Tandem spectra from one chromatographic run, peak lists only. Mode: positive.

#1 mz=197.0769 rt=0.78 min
197.0763|100.00;
181.1270|7.50;
181.0358|6.85;
179.0746|5.30;
178.0786|5.30;
165.0542|4.27;
151.9996|9.19;
135.0475|9.31;
105.0329|6.47

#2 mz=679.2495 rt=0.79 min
366.1380|14.58;
365.1359|100.00;
338.1094|10.89;
337.1069|49.78

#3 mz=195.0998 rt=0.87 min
195.0964|100.00;
178.0890|4.79;
177.1126|7.03;
173.1045|6.12;
151.0130|3.36;
133.0890|5.20;
133.0670|5.71;
131.0799|5.30;
107.0720|5.10;
107.0554|3.67

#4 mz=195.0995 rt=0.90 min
191.0308|50.45;
177.1107|100.00;
152.0934|51.36;
133.0926|39.64;
99.0460|50.45;
89.0558|54.95

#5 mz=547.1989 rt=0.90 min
338.1085|11.16;
337.1040|100.00;
234.0812|4.14;
233.0787|15.73

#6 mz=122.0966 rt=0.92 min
122.0961|85.79;
105.0705|100.00

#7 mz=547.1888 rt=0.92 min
338.1086|16.20;
337.1047|100.00;
337.0477|9.67;
233.0796|12.08

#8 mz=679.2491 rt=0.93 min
366.1428|27.76;
365.1379|100.00;
338.1008|8.00;
337.1023|71.78

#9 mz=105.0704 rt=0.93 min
105.0677|100.00;
103.0441|14.34

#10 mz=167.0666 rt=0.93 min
162.0031|100.00;
149.0610|67.98;
122.0911|53.86;
105.0272|59.00;
84.9631|38.47

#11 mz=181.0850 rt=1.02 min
181.0827|100.00;
165.0765|13.24;
159.9549|13.50;
144.9535|10.13;
137.0454|17.14;
129.0098|12.21

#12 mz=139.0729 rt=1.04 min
139.0714|100.00;
134.0126|11.55;
125.0197|9.90;
111.0856|25.73

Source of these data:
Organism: Homo sapiens
Acquired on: maXis
Study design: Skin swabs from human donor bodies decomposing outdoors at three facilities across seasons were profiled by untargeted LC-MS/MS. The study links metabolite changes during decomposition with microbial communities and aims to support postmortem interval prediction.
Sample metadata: treatment: decomposition of donor body outdoors; material: skin swab; clinical group: deceased; method: reverse phase C18, positive ESI, maXis II; extract: 80% methanol
Study: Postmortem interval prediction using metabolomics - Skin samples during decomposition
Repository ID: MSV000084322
